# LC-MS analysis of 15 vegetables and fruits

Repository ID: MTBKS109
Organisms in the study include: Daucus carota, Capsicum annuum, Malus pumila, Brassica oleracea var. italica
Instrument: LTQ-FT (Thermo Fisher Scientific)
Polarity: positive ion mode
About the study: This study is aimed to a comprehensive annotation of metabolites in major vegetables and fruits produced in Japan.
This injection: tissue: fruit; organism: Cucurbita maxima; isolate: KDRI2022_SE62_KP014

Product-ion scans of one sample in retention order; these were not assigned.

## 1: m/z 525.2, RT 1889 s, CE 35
abundant, >30%: 363.1
less abundant, 5-30%: 217.1; 516.1; 490.0; 466.1; 491.1
low abundance, <5%: 428.0; 424.4

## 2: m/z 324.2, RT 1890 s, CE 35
abundant, >30%: 268.1

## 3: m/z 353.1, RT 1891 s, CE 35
abundant, >30%: 335.1; 336.1

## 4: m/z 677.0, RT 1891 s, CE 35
abundant, >30%: 658.8; 515.3; 596.4; 598.5; 443.4; 669.1; 641.3; 656.7; 514.4; 653.7

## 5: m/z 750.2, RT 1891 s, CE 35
abundant, >30%: 732.2; 703.8; 614.3
less abundant, 5-30%: 712.8; 570.1; 582.1; 653.3; 563.4; 381.2; 704.8

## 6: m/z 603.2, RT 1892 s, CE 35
abundant, >30%: 487.1; 363.0; 497.3
less abundant, 5-30%: 541.3; 585.2; 408.1; 469.2; 407.2; 498.3; 568.3

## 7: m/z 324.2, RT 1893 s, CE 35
abundant, >30%: 268.2

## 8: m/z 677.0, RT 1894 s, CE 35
abundant, >30%: 659.3; 656.9; 636.7; 639.6
less abundant, 5-30%: 657.9; 409.1; 355.9; 377.9; 518.0; 361.3

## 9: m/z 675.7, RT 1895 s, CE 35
abundant, >30%: 657.2; 630.1; 495.2; 658.2; 510.4; 512.8; 653.1
less abundant, 5-30%: 544.5; 488.0; 428.3

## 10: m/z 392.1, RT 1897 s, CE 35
abundant, >30%: 245.1
less abundant, 5-30%: 148.9; 374.2

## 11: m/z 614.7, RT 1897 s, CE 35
abundant, >30%: 453.2; 582.4; 553.2; 567.5
less abundant, 5-30%: 485.0; 568.7; 596.9; 493.0; 595.6; 596.2

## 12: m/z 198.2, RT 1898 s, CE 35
abundant, >30%: 82.9; 96.9; 107.0; 180.0; 111.0; 80.9; 121.0; 93.0; 95.0
less abundant, 5-30%: 78.8

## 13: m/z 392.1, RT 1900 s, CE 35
abundant, >30%: 245.0
less abundant, 5-30%: 374.2; 149.0

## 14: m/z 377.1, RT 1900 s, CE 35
abundant, >30%: 358.8; 331.2
less abundant, 5-30%: 209.2; 170.0; 237.3; 332.8; 306.5; 305.5; 295.2; 288.9

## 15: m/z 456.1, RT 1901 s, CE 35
abundant, >30%: 438.1
less abundant, 5-30%: 439.1; 147.0; 308.8; 420.3

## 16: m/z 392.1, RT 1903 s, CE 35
abundant, >30%: 245.0
less abundant, 5-30%: 149.0; 374.1

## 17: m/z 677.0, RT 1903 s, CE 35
abundant, >30%: 658.7; 659.3; 545.4; 474.2; 353.2
less abundant, 5-30%: 581.8; 548.1; 623.0; 524.9; 445.4

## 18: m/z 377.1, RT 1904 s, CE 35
abundant, >30%: 359.2
less abundant, 5-30%: 360.0; 237.1; 215.1; 227.2; 335.8; 331.1; 288.0; 270.9; 140.9

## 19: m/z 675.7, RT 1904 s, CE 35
abundant, >30%: 658.1; 657.2; 496.4; 410.4; 384.2; 360.1; 495.2; 417.0; 580.7; 503.9

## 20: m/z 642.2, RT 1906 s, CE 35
abundant, >30%: 308.1
less abundant, 5-30%: 624.1; 233.0

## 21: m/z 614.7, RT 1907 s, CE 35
abundant, >30%: 577.6; 574.9; 596.1; 453.2; 568.0; 471.0; 597.4; 435.4; 521.2; 468.9

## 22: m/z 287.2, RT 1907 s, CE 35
abundant, >30%: 269.1; 264.6
less abundant, 5-30%: 241.1; 224.9; 223.0; 271.0; 231.0; 174.8; 199.1; 213.0

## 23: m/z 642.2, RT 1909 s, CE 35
abundant, >30%: 308.1
less abundant, 5-30%: 624.3

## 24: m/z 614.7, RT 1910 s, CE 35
abundant, >30%: 453.1; 597.3; 553.0; 569.0; 516.2; 596.5; 428.4; 558.1; 362.5; 589.4

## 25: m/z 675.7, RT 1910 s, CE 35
abundant, >30%: 622.7; 338.1; 621.1; 449.2; 609.3; 657.7; 382.2; 639.0; 542.2; 568.0

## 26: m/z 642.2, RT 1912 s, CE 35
abundant, >30%: 308.1
less abundant, 5-30%: 624.2; 624.9; 507.3; 582.1; 458.4
low abundance, <5%: 632.0

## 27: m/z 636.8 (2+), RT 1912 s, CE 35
abundant, >30%: 742.4; 436.0
less abundant, 5-30%: 743.4; 628.5; 627.8; 580.7; 618.2; 619.2; 536.8; 686.1

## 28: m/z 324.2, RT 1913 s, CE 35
abundant, >30%: 269.2; 268.1
low abundance, <5%: 307.1

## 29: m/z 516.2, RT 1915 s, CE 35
abundant, >30%: 384.2
less abundant, 5-30%: 222.1

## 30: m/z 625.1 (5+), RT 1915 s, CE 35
abundant, >30%: 712.7; 756.9; 685.8; 744.6; 427.9; 580.0; 686.6; 784.2; 745.4; 673.4
